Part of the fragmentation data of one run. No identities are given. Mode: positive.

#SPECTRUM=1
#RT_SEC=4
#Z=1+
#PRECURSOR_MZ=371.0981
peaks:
91.057 | 17%
129.054 | 2%
149.044 | 5%
266.997 | 3%
268.977 | 6%
281.049 | 3%
285.008 | 100%
299.060 | 6%
355.068 | 37%
359.824 | 1%

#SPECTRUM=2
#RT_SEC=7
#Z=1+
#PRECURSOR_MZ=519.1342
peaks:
281.021 | 52%
422.920 | 15%
433.799 | 15%
443.197 | 12%
456.053 | 14%
475.215 | 13%
478.056 | 16%
483.020 | 18%
484.129 | 14%
500.985 | 83%
502.101 | 29%
503.104 | 100%
507.344 | 52%
509.958 | 19%

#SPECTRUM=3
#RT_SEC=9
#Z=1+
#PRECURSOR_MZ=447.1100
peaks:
91.057 | 9%
149.044 | 24%
151.041 | 13%
158.964 | 10%
167.054 | 9%
187.096 | 11%
241.103 | 8%
261.072 | 37%
326.983 | 10%
341.015 | 9%
343.014 | 45%
359.027 | 20%
360.028 | 16%
361.024 | 100%

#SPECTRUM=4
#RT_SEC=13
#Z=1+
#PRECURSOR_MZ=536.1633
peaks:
149.044 | 46%
167.055 | 15%
221.083 | 10%
223.062 | 9%
225.042 | 3%
239.094 | 6%
281.050 | 62%
299.060 | 100%
326.964 | 4%
341.016 | 8%
344.974 | 25%
355.069 | 2%
359.027 | 16%
415.034 | 35%

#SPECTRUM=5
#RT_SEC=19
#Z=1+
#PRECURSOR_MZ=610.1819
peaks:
91.057 | 4%
149.044 | 14%
167.055 | 6%
221.083 | 25%
239.094 | 16%
268.976 | 4%
281.050 | 12%
285.008 | 38%
299.060 | 22%
344.974 | 6%
355.068 | 100%
400.982 | 10%
415.034 | 8%
418.993 | 9%

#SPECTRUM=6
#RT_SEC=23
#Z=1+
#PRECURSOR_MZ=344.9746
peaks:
213.178 | 3%
232.822 | 3%
244.962 | 3%
283.146 | 5%
299.181 | 6%
301.103 | 4%
309.230 | 3%
313.319 | 4%
317.062 | 8%
326.163 | 19%
327.116 | 100%
328.023 | 10%
328.991 | 13%
335.751 | 3%

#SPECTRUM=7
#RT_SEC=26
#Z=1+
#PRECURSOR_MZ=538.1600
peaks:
281.013 | 6%
282.985 | 7%
494.201 | 9%
502.269 | 6%
503.182 | 6%
505.106 | 28%
519.285 | 26%
520.235 | 57%
521.106 | 100%
521.817 | 5%
526.391 | 8%
528.471 | 10%
529.239 | 10%
529.922 | 10%

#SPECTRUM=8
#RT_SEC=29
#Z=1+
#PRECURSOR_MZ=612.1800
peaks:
133.085 | 22%
149.044 | 17%
221.083 | 20%
239.094 | 16%
285.008 | 29%
287.005 | 21%
299.061 | 14%
301.059 | 15%
355.068 | 55%
356.069 | 41%
357.066 | 100%
417.030 | 14%
423.193 | 15%
444.309 | 14%

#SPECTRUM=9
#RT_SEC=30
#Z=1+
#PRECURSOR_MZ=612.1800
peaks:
355.008 | 31%
356.031 | 22%
357.048 | 49%
568.368 | 14%
576.343 | 10%
577.309 | 18%
593.473 | 44%
594.377 | 100%
595.274 | 35%
600.485 | 33%
601.138 | 10%
602.090 | 11%
603.129 | 23%
605.327 | 11%

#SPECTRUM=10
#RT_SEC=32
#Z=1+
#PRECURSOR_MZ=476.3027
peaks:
117.964 | 3%
133.085 | 100%
177.111 | 20%
233.223 | 4%
235.904 | 3%
238.048 | 24%
253.060 | 13%
322.324 | 3%
338.857 | 4%
420.228 | 4%
426.793 | 3%
430.271 | 5%
441.070 | 26%
458.250 | 15%

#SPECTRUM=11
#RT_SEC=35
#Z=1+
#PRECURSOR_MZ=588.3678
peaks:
381.214 | 7%
383.237 | 13%
399.205 | 31%
528.308 | 8%
535.358 | 14%
544.377 | 23%
552.387 | 11%
553.326 | 84%
570.309 | 100%
571.294 | 91%
575.470 | 9%
576.339 | 7%
578.581 | 9%
579.598 | 48%

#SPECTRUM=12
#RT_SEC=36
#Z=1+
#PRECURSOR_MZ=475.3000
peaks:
363.223 | 11%
415.183 | 11%
416.189 | 42%
419.183 | 100%
431.188 | 12%
433.300 | 5%
439.168 | 13%
452.874 | 5%
457.228 | 84%
458.218 | 21%
463.485 | 7%
466.095 | 15%
466.857 | 8%
475.294 | 14%

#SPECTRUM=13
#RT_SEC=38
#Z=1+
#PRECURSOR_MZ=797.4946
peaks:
459.327 | 9%
699.655 | 21%
737.414 | 13%
743.412 | 10%
753.487 | 20%
761.555 | 20%
762.432 | 10%
773.187 | 9%
778.791 | 14%
779.531 | 100%
780.402 | 47%
787.968 | 20%
789.726 | 9%
791.040 | 9%

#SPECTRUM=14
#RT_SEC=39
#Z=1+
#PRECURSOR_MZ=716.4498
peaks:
575.501 | 11%
618.577 | 9%
663.451 | 9%
672.360 | 18%
681.512 | 19%
689.699 | 12%
694.321 | 10%
696.206 | 9%
697.708 | 8%
698.443 | 100%
699.469 | 50%
704.384 | 80%
705.003 | 34%
707.398 | 20%

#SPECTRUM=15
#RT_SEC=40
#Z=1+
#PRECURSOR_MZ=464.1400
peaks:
123.054 | 51%
129.980 | 32%
156.819 | 35%
164.195 | 32%
172.888 | 34%
176.901 | 36%
243.833 | 34%
299.363 | 39%
301.870 | 43%
400.137 | 38%
404.940 | 100%
446.292 | 48%
455.118 | 32%

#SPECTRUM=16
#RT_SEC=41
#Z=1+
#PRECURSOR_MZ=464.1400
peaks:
374.336 | 5%
404.143 | 10%
408.263 | 5%
418.329 | 6%
419.266 | 7%
420.184 | 7%
428.245 | 11%
429.291 | 21%
433.476 | 5%
435.933 | 6%
446.253 | 100%
447.160 | 75%
452.962 | 7%
458.346 | 6%

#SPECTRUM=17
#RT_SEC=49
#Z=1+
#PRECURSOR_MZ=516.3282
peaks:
90.881 | 5%
102.127 | 100%
103.039 | 6%
197.151 | 5%
303.846 | 5%
435.075 | 6%
445.161 | 5%

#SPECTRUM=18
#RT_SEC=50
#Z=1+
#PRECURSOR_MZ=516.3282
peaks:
415.163 | 10%
456.228 | 11%
460.244 | 22%
463.048 | 10%
472.298 | 10%
480.254 | 15%
481.158 | 25%
494.214 | 10%
496.551 | 9%
498.121 | 100%
499.141 | 90%
506.842 | 15%
507.702 | 20%
510.692 | 15%

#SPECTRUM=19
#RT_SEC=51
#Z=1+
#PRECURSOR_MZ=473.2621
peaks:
315.232 | 9%
375.241 | 10%
399.135 | 13%
411.258 | 9%
413.126 | 32%
415.200 | 15%
417.246 | 17%
427.248 | 13%
429.319 | 20%
431.228 | 20%
437.152 | 19%
455.214 | 100%
456.115 | 49%
464.423 | 13%

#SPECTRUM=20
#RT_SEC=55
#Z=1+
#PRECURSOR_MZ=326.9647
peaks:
95.085 | 2%
98.984 | 74%
109.101 | 3%
120.047 | 2%
133.085 | 3%
153.068 | 2%
174.991 | 20%
229.101 | 2%
233.035 | 6%
251.045 | 3%
268.977 | 2%
285.008 | 4%
308.060 | 3%
326.961 | 100%

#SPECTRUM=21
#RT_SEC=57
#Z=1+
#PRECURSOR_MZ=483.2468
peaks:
213.113 | 6%
227.054 | 23%
415.175 | 98%
415.800 | 7%
423.269 | 7%
439.152 | 10%
441.408 | 8%
447.167 | 12%
454.784 | 9%
465.082 | 100%
466.108 | 27%
473.959 | 9%
474.737 | 9%
483.250 | 27%

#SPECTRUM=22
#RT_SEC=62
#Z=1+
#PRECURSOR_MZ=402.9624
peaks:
265.039 | 9%
275.159 | 7%
283.326 | 47%
284.171 | 7%
357.317 | 10%
359.182 | 12%
366.240 | 10%
367.191 | 10%
382.376 | 8%
384.312 | 35%
385.267 | 100%
386.210 | 28%
387.020 | 9%
387.995 | 20%

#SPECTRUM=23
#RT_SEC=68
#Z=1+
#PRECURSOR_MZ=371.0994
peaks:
91.057 | 15%
111.043 | 5%
129.054 | 5%
133.085 | 3%
149.044 | 5%
179.081 | 2%
266.997 | 5%
268.263 | 8%
268.977 | 7%
281.050 | 3%
285.008 | 100%
299.061 | 4%
339.033 | 3%
355.068 | 38%

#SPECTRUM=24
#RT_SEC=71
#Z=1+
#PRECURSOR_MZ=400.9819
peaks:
283.324 | 15%
299.267 | 31%
300.192 | 29%
301.171 | 24%
311.290 | 15%
341.175 | 18%
355.342 | 16%
365.225 | 16%
382.245 | 12%
383.204 | 100%
384.153 | 30%
385.955 | 27%
391.837 | 22%
392.832 | 13%

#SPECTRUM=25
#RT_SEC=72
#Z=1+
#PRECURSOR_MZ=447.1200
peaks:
140.975 | 2%
289.224 | 3%
307.163 | 2%
343.006 | 3%
403.167 | 4%
415.289 | 2%
416.161 | 6%
424.884 | 2%
428.410 | 4%
429.166 | 19%
430.111 | 12%
431.076 | 100%
437.763 | 5%
438.679 | 2%

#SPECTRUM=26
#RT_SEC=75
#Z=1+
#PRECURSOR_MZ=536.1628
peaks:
149.044 | 39%
167.055 | 13%
221.083 | 10%
223.062 | 7%
225.042 | 4%
239.094 | 5%
281.050 | 62%
299.060 | 100%
326.965 | 3%
341.016 | 6%
344.975 | 24%
359.027 | 13%
415.034 | 32%
520.916 | 7%

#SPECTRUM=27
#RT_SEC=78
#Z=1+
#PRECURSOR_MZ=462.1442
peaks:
265.167 | 2%
345.257 | 5%
402.098 | 3%
404.139 | 2%
417.240 | 4%
418.175 | 4%
427.270 | 4%
428.948 | 2%
431.122 | 3%
436.722 | 2%
439.504 | 2%
444.150 | 29%
445.099 | 100%
453.047 | 6%

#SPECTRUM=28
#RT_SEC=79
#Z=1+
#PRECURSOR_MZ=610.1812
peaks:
91.057 | 5%
149.044 | 13%
167.054 | 4%
221.083 | 27%
225.043 | 3%
239.094 | 15%
281.049 | 13%
285.008 | 36%
299.060 | 22%
344.975 | 5%
355.068 | 100%
400.983 | 9%
415.035 | 7%
418.994 | 8%

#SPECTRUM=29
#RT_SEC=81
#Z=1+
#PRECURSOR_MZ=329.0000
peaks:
174.927 | 8%
176.984 | 9%
215.187 | 4%
229.145 | 5%
247.206 | 3%
250.914 | 48%
252.933 | 100%
255.194 | 4%
269.207 | 3%
273.162 | 4%
293.183 | 4%
310.156 | 3%
311.205 | 61%
312.211 | 5%

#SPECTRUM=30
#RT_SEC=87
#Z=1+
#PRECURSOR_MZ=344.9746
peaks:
263.179 | 2%
271.153 | 3%
281.251 | 2%
289.252 | 2%
298.994 | 4%
301.119 | 3%
309.265 | 3%
313.275 | 3%
315.119 | 3%
317.218 | 3%
326.141 | 17%
327.121 | 100%
328.117 | 8%
328.965 | 14%

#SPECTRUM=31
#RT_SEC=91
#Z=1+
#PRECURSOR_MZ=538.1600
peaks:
149.044 | 67%
151.041 | 18%
167.054 | 22%
281.050 | 53%
282.050 | 22%
283.047 | 55%
299.060 | 76%
300.061 | 36%
301.057 | 100%
346.972 | 34%
417.032 | 59%
460.949 | 17%
521.917 | 28%
522.912 | 20%

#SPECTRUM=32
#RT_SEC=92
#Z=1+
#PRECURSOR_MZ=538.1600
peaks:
281.089 | 9%
282.009 | 4%
283.039 | 12%
353.340 | 1%
433.291 | 2%
504.248 | 2%
505.128 | 41%
519.327 | 5%
520.348 | 24%
521.158 | 100%
522.047 | 4%
522.931 | 2%
528.601 | 2%
529.527 | 2%

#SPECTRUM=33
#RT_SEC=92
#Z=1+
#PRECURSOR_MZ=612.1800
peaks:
149.044 | 19%
221.082 | 25%
223.079 | 11%
239.094 | 16%
281.047 | 12%
283.046 | 9%
285.008 | 36%
286.008 | 12%
287.003 | 25%
299.060 | 17%
301.059 | 13%
355.067 | 61%
356.068 | 30%
357.065 | 100%

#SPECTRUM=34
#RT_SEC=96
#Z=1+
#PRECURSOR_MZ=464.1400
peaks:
99.995 | 17%
111.023 | 16%
148.976 | 17%
286.196 | 18%
400.284 | 19%
404.940 | 100%
427.197 | 21%
446.004 | 32%

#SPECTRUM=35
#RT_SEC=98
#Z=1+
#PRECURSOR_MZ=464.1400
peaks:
197.031 | 5%
363.016 | 4%
404.156 | 5%
420.230 | 6%
428.413 | 7%
429.261 | 9%
432.942 | 5%
440.894 | 9%
445.532 | 7%
446.169 | 81%
447.066 | 100%
452.701 | 7%
454.452 | 7%
458.674 | 7%

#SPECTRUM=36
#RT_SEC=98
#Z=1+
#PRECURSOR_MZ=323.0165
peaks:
98.984 | 2%
163.112 | 1%
175.001 | 1%
223.038 | 3%
250.048 | 1%
251.032 | 12%
252.036 | 1%
295.022 | 15%
296.026 | 2%
304.022 | 17%
305.026 | 6%
305.137 | 1%
305.166 | 1%
323.017 | 100%

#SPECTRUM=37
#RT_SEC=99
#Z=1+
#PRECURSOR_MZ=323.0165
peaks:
199.200 | 7%
209.026 | 6%
211.037 | 18%
221.145 | 7%
222.815 | 5%
249.246 | 5%
277.218 | 9%
279.212 | 11%
287.207 | 18%
287.967 | 9%
288.930 | 5%
304.284 | 27%
305.223 | 100%
306.089 | 14%

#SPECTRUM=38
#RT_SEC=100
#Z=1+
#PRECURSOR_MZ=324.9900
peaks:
95.085 | 54%
98.984 | 51%
105.033 | 41%
135.116 | 47%
165.088 | 80%
269.130 | 100%
296.026 | 60%
297.009 | 89%
313.006 | 46%

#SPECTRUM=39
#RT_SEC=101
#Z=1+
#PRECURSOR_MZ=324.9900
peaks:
156.950 | 4%
237.160 | 7%
255.217 | 14%
265.267 | 10%
269.092 | 14%
279.172 | 10%
281.200 | 6%
283.096 | 9%
289.245 | 17%
290.120 | 7%
297.182 | 9%
307.179 | 100%
308.299 | 14%
315.177 | 6%

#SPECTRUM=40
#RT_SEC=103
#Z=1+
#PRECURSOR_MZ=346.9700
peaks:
108.044 | 100%
109.047 | 4%
160.950 | 2%
213.758 | 2%
239.081 | 4%
254.044 | 7%
262.973 | 3%
269.975 | 6%
311.041 | 5%
329.050 | 34%
330.106 | 2%

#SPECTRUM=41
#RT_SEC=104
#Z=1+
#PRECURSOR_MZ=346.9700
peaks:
107.998 | 14%
215.090 | 3%
275.197 | 3%
283.067 | 3%
287.143 | 6%
291.177 | 5%
301.224 | 7%
303.191 | 4%
311.293 | 4%
319.130 | 7%
328.379 | 13%
329.092 | 100%
330.165 | 9%
331.109 | 4%

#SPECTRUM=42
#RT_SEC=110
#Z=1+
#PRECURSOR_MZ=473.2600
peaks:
341.109 | 10%
393.090 | 11%
408.920 | 14%
413.158 | 27%
416.256 | 25%
417.228 | 23%
427.671 | 12%
429.074 | 27%
431.105 | 27%
437.228 | 12%
455.258 | 100%
456.322 | 39%
464.087 | 25%
464.999 | 23%

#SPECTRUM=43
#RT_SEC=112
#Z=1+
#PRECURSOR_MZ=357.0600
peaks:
91.057 | 14%
108.044 | 24%
109.047 | 3%
133.137 | 2%
238.037 | 2%
263.045 | 3%
268.997 | 4%
270.973 | 8%
285.008 | 21%
286.008 | 14%
287.005 | 100%
297.077 | 4%
343.777 | 3%
357.064 | 84%

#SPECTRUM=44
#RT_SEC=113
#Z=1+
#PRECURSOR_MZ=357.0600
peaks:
245.173 | 17%
267.103 | 31%
268.135 | 9%
268.969 | 52%
286.881 | 12%
296.992 | 20%
301.175 | 9%
315.193 | 10%
325.669 | 10%
327.076 | 10%
329.168 | 10%
339.235 | 100%
340.243 | 50%
341.084 | 24%

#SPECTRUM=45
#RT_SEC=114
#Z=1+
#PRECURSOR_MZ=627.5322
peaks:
269.162 | 9%
341.254 | 100%
342.343 | 7%
442.365 | 7%
529.356 | 4%
581.922 | 5%
583.227 | 9%
591.303 | 4%
592.170 | 6%
608.658 | 13%
609.409 | 30%
610.268 | 24%
611.118 | 4%
615.693 | 27%

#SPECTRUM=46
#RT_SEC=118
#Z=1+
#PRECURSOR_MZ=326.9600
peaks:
95.085 | 2%
98.984 | 64%
109.101 | 2%
120.047 | 2%
153.068 | 3%
174.991 | 14%
233.035 | 5%
250.999 | 1%
251.047 | 2%
285.009 | 3%
297.010 | 1%
308.061 | 4%
311.940 | 2%
326.961 | 100%

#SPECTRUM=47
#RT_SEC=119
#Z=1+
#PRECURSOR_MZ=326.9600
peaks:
132.994 | 7%
174.937 | 10%
177.081 | 4%
221.145 | 3%
239.126 | 4%
250.955 | 100%
253.162 | 4%
267.199 | 5%
271.250 | 3%
281.258 | 4%
283.202 | 3%
297.054 | 3%
308.231 | 6%
309.170 | 25%

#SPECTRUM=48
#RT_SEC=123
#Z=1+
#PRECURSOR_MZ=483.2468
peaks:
125.073 | 5%
199.119 | 7%
227.138 | 12%
391.437 | 4%
415.203 | 91%
423.480 | 4%
425.340 | 4%
439.263 | 4%
455.274 | 4%
465.092 | 100%
466.181 | 35%
474.397 | 11%
475.191 | 4%
477.570 | 4%

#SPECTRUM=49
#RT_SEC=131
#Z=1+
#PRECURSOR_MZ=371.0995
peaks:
91.057 | 12%
101.060 | 2%
111.044 | 4%
129.054 | 5%
133.085 | 4%
149.045 | 2%
163.100 | 2%
230.088 | 2%
266.997 | 4%
268.262 | 5%
268.976 | 6%
285.008 | 100%
299.059 | 5%
355.068 | 31%

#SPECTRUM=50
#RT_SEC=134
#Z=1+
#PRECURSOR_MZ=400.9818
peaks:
200.152 | 9%
227.219 | 10%
299.220 | 9%
300.243 | 56%
301.201 | 14%
311.218 | 12%
341.157 | 18%
355.296 | 20%
365.434 | 10%
382.254 | 21%
383.174 | 100%
384.125 | 27%
385.937 | 35%
391.947 | 16%

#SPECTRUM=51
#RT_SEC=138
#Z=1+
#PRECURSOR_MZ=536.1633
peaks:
149.044 | 44%
167.054 | 16%
221.083 | 10%
223.062 | 9%
225.041 | 2%
239.094 | 6%
281.050 | 63%
299.060 | 100%
326.964 | 4%
341.016 | 7%
344.974 | 24%
359.026 | 15%
415.034 | 33%
520.915 | 9%

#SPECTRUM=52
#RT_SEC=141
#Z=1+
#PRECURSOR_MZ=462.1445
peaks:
402.165 | 2%
416.174 | 2%
417.264 | 7%
418.235 | 3%
420.489 | 2%
427.181 | 4%
429.307 | 1%
431.303 | 4%
439.754 | 3%
444.173 | 26%
445.119 | 100%
446.091 | 2%
453.020 | 3%
453.656 | 2%

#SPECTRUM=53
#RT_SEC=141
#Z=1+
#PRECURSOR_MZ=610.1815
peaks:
91.057 | 3%
149.044 | 11%
167.054 | 3%
221.083 | 23%
239.093 | 14%
268.978 | 2%
281.049 | 10%
285.008 | 34%
299.060 | 20%
344.975 | 5%
355.068 | 100%
400.983 | 8%
415.034 | 8%
418.993 | 7%

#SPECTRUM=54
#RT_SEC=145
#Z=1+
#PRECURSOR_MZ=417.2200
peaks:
119.085 | 100%
120.088 | 61%
121.092 | 15%
147.910 | 3%
171.139 | 3%
173.047 | 3%
178.981 | 2%
204.117 | 3%
227.140 | 3%
264.170 | 3%
346.972 | 10%
417.220 | 12%

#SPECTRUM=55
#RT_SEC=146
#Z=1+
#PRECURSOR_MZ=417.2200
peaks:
119.008 | 62%
120.064 | 38%
121.081 | 12%
296.187 | 13%
297.162 | 17%
341.273 | 6%
357.177 | 7%
373.192 | 9%
381.243 | 9%
399.189 | 100%
400.163 | 21%
401.082 | 25%
408.147 | 10%
408.802 | 11%

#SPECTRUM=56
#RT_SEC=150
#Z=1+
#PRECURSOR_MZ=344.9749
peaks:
259.144 | 2%
288.229 | 2%
289.287 | 2%
301.149 | 4%
303.121 | 3%
309.259 | 4%
314.936 | 4%
317.321 | 2%
326.201 | 13%
327.116 | 100%
328.252 | 10%
328.945 | 16%
335.720 | 2%
341.250 | 2%

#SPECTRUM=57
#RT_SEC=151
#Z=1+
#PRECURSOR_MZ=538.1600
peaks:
281.038 | 7%
281.989 | 4%
283.037 | 10%
339.300 | 2%
353.334 | 2%
433.293 | 2%
505.105 | 31%
519.301 | 3%
520.221 | 19%
521.155 | 100%
522.023 | 3%
522.986 | 2%
528.507 | 3%
529.346 | 2%

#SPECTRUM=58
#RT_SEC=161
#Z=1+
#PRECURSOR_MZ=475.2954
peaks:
363.137 | 10%
377.196 | 3%
415.250 | 7%
416.268 | 24%
419.193 | 100%
429.102 | 2%
431.237 | 4%
432.117 | 4%
446.490 | 2%
453.775 | 2%
457.169 | 14%
458.083 | 8%
459.081 | 3%
466.227 | 4%

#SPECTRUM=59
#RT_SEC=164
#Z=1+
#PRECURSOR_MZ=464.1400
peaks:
196.978 | 4%
404.156 | 6%
405.810 | 4%
420.186 | 17%
421.941 | 12%
429.289 | 9%
433.415 | 9%
442.106 | 4%
446.123 | 96%
447.143 | 100%
449.291 | 5%
453.074 | 7%
454.767 | 8%
455.534 | 5%

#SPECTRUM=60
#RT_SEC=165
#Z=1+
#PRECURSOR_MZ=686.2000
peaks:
341.152 | 9%
342.075 | 8%
343.097 | 11%
355.064 | 9%
356.079 | 7%
357.030 | 13%
429.048 | 39%
430.075 | 33%
431.081 | 100%
642.318 | 6%
644.214 | 5%
668.514 | 17%
669.249 | 18%
674.554 | 18%

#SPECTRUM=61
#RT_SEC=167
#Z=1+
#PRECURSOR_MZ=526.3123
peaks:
341.359 | 17%
385.242 | 10%
412.311 | 2%
421.326 | 6%
455.355 | 2%
467.029 | 2%
482.191 | 4%
483.279 | 2%
491.257 | 2%
506.051 | 3%
508.239 | 100%
509.228 | 26%
517.555 | 8%
518.225 | 2%

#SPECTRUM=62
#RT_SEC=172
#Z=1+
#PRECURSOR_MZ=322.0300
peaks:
132.047 | 1%
173.821 | 1%
175.002 | 5%
223.038 | 6%
250.049 | 2%
251.032 | 23%
251.158 | 1%
268.977 | 5%
295.022 | 25%
303.036 | 1%
304.022 | 100%
304.094 | 1%
305.026 | 4%
322.032 | 49%

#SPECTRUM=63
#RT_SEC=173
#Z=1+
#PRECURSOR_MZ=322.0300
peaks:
189.179 | 4%
206.128 | 5%
209.885 | 9%
251.174 | 7%
252.226 | 6%
259.291 | 8%
262.025 | 4%
264.181 | 4%
278.016 | 8%
287.025 | 50%
294.125 | 13%
301.324 | 6%
305.058 | 100%
313.226 | 6%

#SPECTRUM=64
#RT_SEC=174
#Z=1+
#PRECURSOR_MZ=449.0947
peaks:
295.307 | 8%
363.160 | 9%
375.169 | 9%
387.211 | 8%
393.199 | 41%
405.292 | 13%
407.225 | 9%
413.215 | 11%
428.001 | 8%
430.264 | 20%
431.286 | 100%
432.128 | 94%
433.147 | 96%
440.434 | 15%

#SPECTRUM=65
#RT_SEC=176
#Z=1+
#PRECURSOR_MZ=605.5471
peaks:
265.261 | 30%
266.329 | 7%
267.241 | 12%
507.475 | 10%
508.454 | 6%
531.537 | 8%
561.306 | 12%
562.403 | 6%
569.097 | 8%
571.365 | 7%
587.313 | 38%
588.294 | 52%
589.298 | 9%
605.554 | 100%

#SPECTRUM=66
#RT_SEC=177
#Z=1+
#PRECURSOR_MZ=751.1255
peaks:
191.173 | 5%
364.258 | 6%
566.545 | 12%
653.631 | 14%
656.019 | 6%
664.434 | 6%
707.506 | 10%
716.120 | 84%
721.218 | 9%
723.562 | 6%
730.180 | 7%
732.729 | 20%
733.965 | 100%
741.969 | 7%

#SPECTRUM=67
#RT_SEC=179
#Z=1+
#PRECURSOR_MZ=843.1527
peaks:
411.003 | 2%
411.059 | 77%
411.907 | 2%
411.933 | 1%
411.985 | 3%
412.043 | 100%
412.144 | 1%
790.111 | 1%
808.115 | 37%

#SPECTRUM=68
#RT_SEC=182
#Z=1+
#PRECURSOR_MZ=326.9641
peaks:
132.976 | 9%
175.019 | 8%
177.092 | 3%
239.130 | 3%
250.967 | 100%
252.053 | 3%
267.127 | 4%
271.115 | 6%
282.172 | 4%
283.151 | 3%
297.030 | 5%
308.132 | 11%
309.129 | 36%
310.177 | 5%

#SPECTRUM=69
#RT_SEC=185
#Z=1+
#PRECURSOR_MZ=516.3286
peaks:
102.127 | 100%
107.080 | 3%
109.049 | 3%
121.925 | 3%
135.021 | 3%
145.025 | 3%
179.107 | 3%
246.237 | 3%
278.138 | 3%
312.112 | 3%
409.302 | 3%
425.322 | 4%
488.141 | 3%
509.977 | 3%

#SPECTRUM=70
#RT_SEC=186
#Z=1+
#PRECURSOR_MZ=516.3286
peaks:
355.304 | 10%
373.312 | 13%
415.313 | 13%
460.268 | 20%
472.249 | 16%
473.202 | 10%
474.247 | 9%
481.034 | 26%
498.282 | 100%
499.284 | 87%
504.172 | 9%
504.972 | 9%
507.497 | 30%
508.438 | 10%

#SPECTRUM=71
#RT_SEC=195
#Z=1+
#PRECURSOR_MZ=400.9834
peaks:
201.159 | 13%
299.163 | 21%
300.207 | 32%
301.187 | 17%
311.321 | 9%
341.207 | 12%
345.195 | 10%
355.411 | 13%
373.138 | 9%
382.292 | 15%
383.236 | 100%
384.189 | 18%
385.970 | 42%
391.877 | 10%

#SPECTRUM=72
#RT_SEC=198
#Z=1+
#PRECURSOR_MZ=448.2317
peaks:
330.072 | 4%
342.053 | 3%
343.947 | 6%
384.367 | 3%
388.228 | 3%
392.106 | 3%
402.175 | 3%
404.197 | 6%
413.194 | 7%
429.280 | 8%
430.213 | 34%
431.124 | 38%
432.091 | 100%
439.458 | 13%

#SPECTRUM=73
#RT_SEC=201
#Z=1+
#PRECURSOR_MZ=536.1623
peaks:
149.044 | 44%
167.055 | 15%
221.083 | 10%
223.063 | 9%
225.042 | 3%
239.094 | 6%
281.050 | 62%
299.060 | 100%
326.964 | 3%
341.016 | 7%
344.975 | 24%
359.027 | 16%
415.034 | 33%
520.915 | 5%

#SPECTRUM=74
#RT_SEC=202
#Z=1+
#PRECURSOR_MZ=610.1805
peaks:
91.057 | 14%
149.044 | 32%
167.055 | 10%
221.083 | 41%
239.094 | 24%
268.977 | 7%
281.050 | 21%
285.008 | 100%
299.060 | 39%
344.974 | 16%
355.068 | 76%
400.983 | 16%
415.034 | 5%
418.993 | 14%

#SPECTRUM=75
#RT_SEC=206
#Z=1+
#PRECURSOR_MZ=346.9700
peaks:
108.044 | 100%
109.047 | 6%
124.038 | 2%
202.771 | 2%
239.080 | 10%
240.079 | 2%
253.062 | 3%
254.043 | 7%
269.976 | 11%
271.957 | 4%
311.040 | 12%
312.024 | 3%
329.050 | 47%
346.970 | 4%

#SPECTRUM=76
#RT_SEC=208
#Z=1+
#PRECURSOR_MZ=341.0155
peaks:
235.174 | 13%
267.302 | 11%
281.275 | 8%
284.131 | 6%
285.163 | 23%
295.165 | 12%
299.231 | 9%
313.320 | 7%
323.203 | 100%
324.264 | 16%
325.046 | 24%
326.028 | 35%
332.004 | 12%
332.791 | 8%

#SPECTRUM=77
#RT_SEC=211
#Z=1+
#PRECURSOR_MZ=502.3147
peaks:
121.028 | 85%
133.084 | 100%
157.900 | 54%
158.888 | 52%
169.820 | 54%
183.784 | 57%
263.098 | 54%
344.959 | 65%
395.058 | 64%
435.489 | 53%

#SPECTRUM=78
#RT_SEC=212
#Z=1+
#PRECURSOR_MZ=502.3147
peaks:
281.110 | 5%
361.318 | 33%
415.224 | 23%
449.344 | 4%
458.084 | 9%
459.374 | 5%
466.246 | 7%
467.281 | 7%
484.268 | 42%
485.277 | 100%
485.931 | 5%
493.231 | 10%
494.010 | 10%
496.039 | 4%

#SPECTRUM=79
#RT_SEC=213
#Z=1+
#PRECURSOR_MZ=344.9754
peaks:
228.138 | 2%
231.147 | 3%
255.233 | 3%
262.738 | 2%
283.235 | 3%
288.338 | 5%
299.182 | 2%
301.251 | 2%
313.366 | 3%
315.082 | 8%
326.161 | 20%
327.117 | 100%
328.209 | 20%
329.053 | 16%

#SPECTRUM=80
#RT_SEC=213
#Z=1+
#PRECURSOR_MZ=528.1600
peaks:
203.052 | 2%
347.092 | 2%
365.104 | 100%
366.107 | 35%
528.159 | 41%

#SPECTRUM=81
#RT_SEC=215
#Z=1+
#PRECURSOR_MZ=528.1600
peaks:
365.107 | 100%
366.076 | 18%
367.051 | 3%
387.305 | 3%
510.477 | 4%
511.391 | 2%
519.602 | 3%

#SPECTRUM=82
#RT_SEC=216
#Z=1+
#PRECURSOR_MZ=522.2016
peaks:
184.103 | 22%
337.319 | 11%
343.163 | 8%
380.790 | 8%
478.037 | 10%
500.757 | 12%
503.330 | 19%
504.375 | 94%
505.282 | 100%
506.129 | 17%
510.748 | 11%
512.509 | 18%
513.403 | 16%
514.056 | 19%

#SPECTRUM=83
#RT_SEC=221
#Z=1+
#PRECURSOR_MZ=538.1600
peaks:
149.044 | 71%
151.041 | 18%
167.055 | 23%
223.064 | 11%
281.050 | 57%
282.050 | 24%
283.047 | 56%
299.060 | 88%
300.061 | 39%
301.057 | 100%
344.974 | 12%
346.973 | 30%
361.024 | 20%
417.032 | 61%

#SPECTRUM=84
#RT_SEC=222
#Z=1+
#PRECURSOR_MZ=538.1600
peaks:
281.032 | 10%
282.067 | 5%
283.011 | 10%
504.178 | 2%
505.127 | 38%
519.475 | 1%
520.410 | 9%
521.173 | 100%

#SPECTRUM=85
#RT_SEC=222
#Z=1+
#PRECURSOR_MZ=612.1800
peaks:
91.057 | 25%
149.044 | 56%
221.083 | 57%
223.080 | 24%
239.093 | 31%
285.008 | 100%
286.008 | 39%
287.005 | 73%
299.060 | 35%
301.057 | 32%
355.068 | 50%
356.069 | 33%
357.065 | 82%
402.978 | 22%

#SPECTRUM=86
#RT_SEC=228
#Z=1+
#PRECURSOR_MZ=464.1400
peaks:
328.257 | 4%
347.756 | 4%
349.877 | 2%
378.867 | 6%
400.345 | 2%
420.177 | 6%
429.260 | 4%
430.921 | 5%
446.048 | 33%
447.121 | 100%
449.020 | 3%
454.794 | 11%
455.924 | 9%
458.493 | 8%

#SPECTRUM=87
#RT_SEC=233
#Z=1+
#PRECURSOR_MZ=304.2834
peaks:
122.088 | 21%
215.106 | 35%
216.127 | 7%
242.306 | 8%
247.849 | 7%
251.114 | 10%
256.256 | 32%
258.153 | 8%
260.162 | 10%
286.181 | 100%
287.206 | 81%
288.288 | 12%
294.873 | 10%
295.863 | 11%

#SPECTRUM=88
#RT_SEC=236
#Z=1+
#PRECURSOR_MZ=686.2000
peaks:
341.013 | 9%
342.946 | 10%
355.117 | 13%
356.020 | 7%
357.109 | 12%
429.067 | 52%
430.076 | 36%
431.059 | 100%
447.137 | 5%
600.756 | 5%
668.589 | 11%
669.490 | 5%
674.319 | 6%
677.377 | 6%

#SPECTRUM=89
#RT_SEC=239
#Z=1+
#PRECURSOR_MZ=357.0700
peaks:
115.063 | 8%
245.083 | 17%
267.192 | 5%
267.954 | 5%
268.989 | 29%
283.317 | 5%
287.092 | 4%
321.179 | 5%
322.193 | 4%
329.149 | 5%
339.285 | 41%
340.199 | 25%
341.183 | 9%
348.651 | 100%

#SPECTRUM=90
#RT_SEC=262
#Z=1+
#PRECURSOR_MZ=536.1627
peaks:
149.044 | 44%
167.055 | 14%
221.083 | 10%
223.062 | 9%
225.042 | 4%
239.093 | 6%
281.050 | 62%
299.060 | 100%
326.964 | 3%
341.016 | 7%
344.974 | 26%
359.026 | 15%
415.034 | 34%
520.917 | 2%

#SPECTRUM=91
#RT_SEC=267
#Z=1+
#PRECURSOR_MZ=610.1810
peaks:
91.057 | 4%
149.044 | 14%
167.055 | 4%
221.083 | 26%
239.094 | 15%
281.050 | 14%
285.008 | 35%
299.060 | 22%
344.975 | 5%
355.068 | 100%
400.982 | 9%
415.035 | 8%
418.993 | 7%
442.293 | 3%

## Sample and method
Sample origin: Homo sapiens
MS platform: LTQ Orbitrap Velos
Study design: Lipidomics of human 2B4 cells mock-infected or infected with icSARS-CoV or the icSARS-CoV delta ORF6 mutant at MOI 5. Cells were harvested over a time course from 0 to 72 h post-infection, with replicates per group.
Preparation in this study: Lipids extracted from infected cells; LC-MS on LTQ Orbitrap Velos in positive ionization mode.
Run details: material: cells; dose: MOI 5; strain: 2B4; time: 36 h post-infection; treatment: icSARS-CoV delta ORF6 mutant infection; method: lipidomics, positive ionization, LTQ Orbitrap Velos
Dataset: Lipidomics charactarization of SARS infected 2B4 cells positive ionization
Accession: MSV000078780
